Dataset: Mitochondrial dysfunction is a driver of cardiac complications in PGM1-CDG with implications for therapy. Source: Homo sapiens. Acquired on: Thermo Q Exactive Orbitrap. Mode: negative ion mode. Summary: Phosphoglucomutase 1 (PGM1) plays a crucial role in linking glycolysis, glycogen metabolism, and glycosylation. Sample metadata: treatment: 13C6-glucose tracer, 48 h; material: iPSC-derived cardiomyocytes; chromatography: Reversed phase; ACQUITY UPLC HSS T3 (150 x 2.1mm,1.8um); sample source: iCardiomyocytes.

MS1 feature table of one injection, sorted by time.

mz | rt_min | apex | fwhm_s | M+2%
200.098 | 8.97 | 1.5e7 | 23 | 67
74.940 | 8.97 | 4.2e6 | 6 | -
89.025 | 8.97 | 3.3e6 | 3 | -
204.092 | 8.97 | 1.7e6 | 21 | -
260.154 | 8.97 | 7.8e5 | 6 | -
418.229 | 8.97 | 5.6e5 | 6 | -
255.098 | 8.97 | 5.5e5 | 5 | -
364.163 | 8.97 | 5.2e5 | 5 | -
256.160 | 8.98 | 7.4e6 | 6 | 68
144.035 | 8.98 | 8.7e5 | 5 | -
253.101 | 8.98 | 5.3e5 | 5 | -
420.227 | 8.99 | 7.7e5 | 6 | 48
178.859 | 9.01 | 4.8e5 | 7 | -
92.928 | 9.02 | 2.2e6 | 9 | -
236.799 | 9.02 | 1.9e6 | 9 | -
94.925 | 9.02 | 1.8e6 | 8 | -
231.803 | 9.02 | 1.3e6 | 9 | -
230.801 | 9.02 | 1.3e6 | 8 | -
232.802 | 9.02 | 1.3e6 | 8 | -
228.804 | 9.02 | 1.3e6 | 9 | -
235.800 | 9.02 | 7.6e5 | 8 | -
232.799 | 9.02 | 6.6e5 | 9 | -
250.880 | 9.02 | 6.4e5 | 2 | -
136.892 | 9.03 | 1.5e7 | 3 | -
125.001 | 9.03 | 9.3e6 | 2 | 64
154.928 | 9.03 | 3.9e6 | 15 | -
216.928 | 9.03 | 3.5e6 | 14 | -
234.802 | 9.03 | 2.1e6 | 9 | -
156.925 | 9.03 | 1.4e6 | 10 | -
234.799 | 9.03 | 1.3e6 | 8 | -
233.800 | 9.03 | 1.3e6 | 9 | -
238.801 | 9.03 | 8.1e5 | 8 | -
238.797 | 9.03 | 6.6e5 | 9 | -
336.887 | 9.03 | 6.1e5 | 9 | -
274.887 | 9.03 | 5.9e5 | 4 | -
197.808 | 9.04 | 1.5e7 | 19 | 50
195.811 | 9.04 | 1.1e7 | 7 | -
201.802 | 9.04 | 1.5e6 | 21 | -
92.035 | 9.04 | 1.1e6 | 2 | -
162.839 | 9.04 | 6.4e5 | 21 | -
434.864 | 9.04 | 4.5e5 | 12 | -
125.001 | 9.05 | 1.7e7 | 4 | 36
135.895 | 9.05 | 8.6e6 | 5 | -
252.881 | 9.05 | 2.6e6 | 3 | -
249.881 | 9.05 | 1.9e6 | 3 | -
246.882 | 9.05 | 1.7e6 | 3 | -
250.880 | 9.05 | 1.6e6 | 3 | -
203.068 | 9.05 | 1.5e6 | 6 | -
166.009 | 9.05 | 1.4e6 | 19 | -
254.883 | 9.05 | 1.1e6 | 3 | -
248.880 | 9.05 | 1.0e6 | 3 | -
251.881 | 9.05 | 8.8e5 | 3 | -
254.878 | 9.05 | 8.4e5 | 3 | -
193.816 | 9.05 | 7.2e5 | 5 | -
252.877 | 9.05 | 5.6e5 | 3 | -
251.878 | 9.05 | 5.0e5 | 3 | -
115.921 | 9.06 | 7.6e6 | 5 | -
180.921 | 9.06 | 5.2e5 | 10 | -
187.073 | 9.06 | 4.4e5 | 7 | -
196.895 | 9.07 | 2.9e6 | 7 | -
399.948 | 9.07 | 1.5e6 | 5 | 65
71.014 | 9.08 | 4.4e5 | 18 | -
179.056 | 9.09 | 1.7e7 | 10 | -
146.983 | 9.09 | 3.3e6 | 18 | -
87.009 | 9.09 | 3.0e6 | 4 | -
92.035 | 9.09 | 2.3e6 | 14 | -
148.980 | 9.09 | 1.1e6 | 18 | -
243.968 | 9.09 | 6.5e5 | 9 | -
181.919 | 9.09 | 6.2e5 | 19 | -
136.892 | 9.11 | 1.2e7 | 2 | -
187.001 | 9.11 | 1.1e7 | 5 | -
129.033 | 9.11 | 6.2e5 | 5 | -
325.007 | 9.12 | 8.4e5 | 12 | -
326.005 | 9.12 | 5.7e5 | 11 | -
203.083 | 9.13 | 1.7e6 | 15 | -
218.067 | 9.14 | 4.7e6 | 3 | -
103.040 | 9.14 | 3.3e6 | 8 | -
313.051 | 9.15 | 6.0e5 | 11 | -
144.046 | 9.15 | 4.5e5 | 22 | -
202.042 | 9.16 | 1.9e6 | 13 | -
129.033 | 9.16 | 1.2e6 | 3 | -
217.012 | 9.16 | 6.8e5 | 12 | -
289.033 | 9.17 | 7.6e5 | 16 | -
187.001 | 9.18 | 1.1e7 | 11 | -
116.929 | 9.18 | 1.6e7 | 3 | -
225.966 | 9.18 | 4.5e5 | 9 | -
164.012 | 9.19 | 4.1e6 | 19 | -
228.961 | 9.19 | 8.0e5 | 11 | -
218.067 | 9.20 | 6.8e6 | 8 | -
136.892 | 9.20 | 5.4e6 | 7 | -
227.961 | 9.21 | 8.1e6 | 10 | -
89.026 | 9.21 | 2.2e6 | 6 | -
89.028 | 9.21 | 5.9e5 | 5 | -
257.078 | 9.22 | 5.4e6 | 10 | -
233.915 | 9.22 | 7.4e5 | 13 | -
270.926 | 9.22 | 5.3e5 | 14 | -
240.049 | 9.23 | 1.1e7 | 11 | -
185.012 | 9.23 | 2.2e6 | 18 | -
89.026 | 9.23 | 1.0e6 | 13 | -
273.987 | 9.23 | 8.9e5 | 11 | -
